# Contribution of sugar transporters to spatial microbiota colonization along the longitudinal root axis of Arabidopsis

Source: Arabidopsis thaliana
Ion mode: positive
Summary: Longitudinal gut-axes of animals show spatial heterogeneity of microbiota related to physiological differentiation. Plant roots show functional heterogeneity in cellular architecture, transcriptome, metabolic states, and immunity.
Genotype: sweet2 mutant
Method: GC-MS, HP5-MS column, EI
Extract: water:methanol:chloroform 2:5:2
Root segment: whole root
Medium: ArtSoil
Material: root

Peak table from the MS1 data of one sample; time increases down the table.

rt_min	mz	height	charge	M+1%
24.40	357.0	2.2e3	-	-
24.40	429.1	5.2e3	-	-
24.67	342.0	3.1e3	-	-
24.67	355.1	2.1e4	1	40
24.67	295.1	8.5e3	1	33
24.67	369.1	4.3e3	-	-
24.67	415.0	3.2e3	1	40
24.68	429.1	1.5e4	1	45
24.68	503.2	4.7e3	-	-
24.68	431.1	4.5e3	1	40
24.68	401.0	2.5e3	1	42
24.68	504.1	2.8e3	-	-
24.69	361.2	5.0e3	-	-
24.95	237.0	2.6e3	-	-
24.95	219.1	5.9e3	1	26
24.95	179.0	5.3e3	-	-
24.95	71.1	3.9e3	-	-
24.95	238.0	3.3e3	-	-
24.95	236.1	6.0e3	-	-
24.95	192.0	4.7e3	-	-
24.95	488.4	3.2e3	1	46
24.95	85.1	3.0e3	-	-
24.96	97.0	3.0e3	-	-
25.46	129.0	7.1e3	-	-
25.59	221.0	4.1e3	1	26
25.75	97.0	2.4e3	-	-
25.84	222.1	4.0e3	-	-
25.84	223.0	2.5e3	1	26
25.84	355.1	1.5e4	1	33
25.84	429.1	9.4e3	1	43
25.84	295.1	5.4e3	1	34
25.84	503.1	3.5e3	1	52
25.84	369.1	3.0e3	1	38
25.84	342.0	2.3e3	-	-
25.85	221.1	1.6e4	-	-
25.85	415.0	2.2e3	-	-
25.93	316.2	7.3e3	-	-
25.94	175.1	3.3e3	-	-
26.52	97.0	2.4e3	-	-
26.56	219.0	2.3e3	-	-
